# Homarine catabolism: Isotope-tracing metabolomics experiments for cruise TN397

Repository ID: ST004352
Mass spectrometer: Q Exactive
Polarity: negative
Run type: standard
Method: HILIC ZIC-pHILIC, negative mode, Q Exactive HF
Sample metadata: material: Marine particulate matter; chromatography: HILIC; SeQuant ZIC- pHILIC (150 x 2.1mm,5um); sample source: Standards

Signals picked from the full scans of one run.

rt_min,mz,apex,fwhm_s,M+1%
5.94,140.0457,1.9e5,16,-
5.94,112.0394,1.7e5,12,-
5.94,127.0504,1.6e5,21,-
5.94,179.0570,1.6e5,7,-
5.94,112.0506,1.6e5,14,-
5.94,126.0664,1.4e5,5,-
5.94,149.0826,1.3e5,21,-
5.94,201.0891,1.3e5,6,-
5.94,119.0479,1.2e5,16,-
5.94,178.0729,1.1e5,11,-
5.94,141.0662,1.0e5,21,-
5.94,164.0572,9.7e4,31,-
5.94,192.0888,9.5e4,30,-
5.94,110.0713,9.1e4,9,-
5.94,237.0896,9.1e4,23,-
5.94,176.0936,8.5e4,27,-
5.94,223.0738,8.0e4,23,-
5.94,151.0506,8.0e4,37,-
5.94,179.0934,7.2e4,14,-
5.94,192.0774,7.2e4,6,-
5.94,125.0459,6.3e4,7,-
5.94,231.1001,6.1e4,10,-
5.94,137.0824,5.9e4,10,-
5.94,238.1280,5.5e4,9,-
5.94,176.0654,4.5e4,7,-
5.94,153.0663,4.1e4,7,-
5.94,219.0883,3.8e4,5,-
5.95,104.0244,2.5e5,24,-
5.95,151.0618,2.0e5,16,-
5.95,191.0934,1.8e5,17,-
5.95,94.0036,1.4e5,14,-
5.95,143.0355,1.3e5,8,-
5.95,227.1051,1.3e5,17,-
5.95,159.0306,1.1e5,26,-
5.95,164.0653,8.5e4,37,-
5.95,93.0196,8.0e4,24,-
5.95,187.0984,7.9e4,16,-
5.95,205.0730,7.6e4,16,-
5.95,148.0702,7.3e4,36,-
5.95,174.0416,6.4e4,18,-
5.95,251.1052,5.6e4,10,-
5.95,120.0431,5.6e4,15,-
5.95,221.1547,4.7e4,9,-
5.97,61.0267,8.7e4,10,-
5.97,224.0941,6.9e4,54,-
5.97,123.0383,6.2e4,25,-
5.97,177.0413,6.0e4,16,-
5.98,117.0197,1.6e5,11,-
5.98,175.0984,6.8e4,27,-
5.98,203.0573,4.4e4,18,-
6.00,131.0435,1.1e5,17,-
6.00,174.0860,4.2e4,17,-
6.01,160.0703,6.2e4,37,-
6.01,293.1766,5.1e4,21,-
6.01,105.0322,4.4e4,13,-
6.04,134.0463,2.0e5,22,-
6.04,169.0514,1.6e5,17,-
6.04,134.0589,1.4e5,32,-
6.04,115.0059,1.1e5,5,-
6.04,137.0459,1.1e5,5,-
6.04,218.1047,8.6e4,39,-
6.04,214.1096,7.8e4,27,-
6.04,141.0006,6.4e4,9,-
6.06,160.0874,4.1e4,5,-
6.06,165.0412,4.1e4,7,-
6.07,110.0356,4.3e5,9,-
6.09,97.0033,7.4e4,39,-
6.09,135.0192,6.3e4,46,-
6.09,171.1384,5.1e4,9,-
6.10,112.0142,4.7e4,8,-
6.12,61.0021,2.4e5,4,-
6.12,114.0187,2.0e5,86,-
6.12,235.1214,9.8e4,66,-
6.12,213.0735,6.3e4,12,-
6.12,242.1048,5.8e4,10,-
6.12,64.0181,5.7e4,10,-
6.13,92.0325,2.1e5,16,-
6.13,137.0460,1.2e5,10,-
6.15,184.0070,8.0e4,6,-
6.16,154.0867,8.5e4,29,-
6.18,61.0096,5.9e4,11,-
6.18,79.9562,5.6e4,11,-
6.18,95.9750,5.1e4,16,-
6.21,112.0587,4.7e4,9,-
6.23,238.1280,5.9e4,19,-
6.23,227.0943,5.3e4,26,-
6.24,61.0269,9.2e4,15,-
6.24,85.0032,5.2e4,23,-
6.24,239.1403,5.0e4,10,-
6.24,129.0450,4.8e4,9,-
6.27,136.0395,3.2e5,19,-
6.27,179.0933,5.1e4,9,-
6.29,92.0495,1.0e5,28,-
6.30,93.0335,2.6e5,293,-
6.30,61.0358,1.2e5,26,-
6.30,231.1001,6.8e4,22,-
6.30,197.0830,6.6e4,23,-
6.30,199.0623,6.4e4,5,-
6.30,92.0131,5.7e4,12,-
6.30,128.0093,5.4e4,8,-
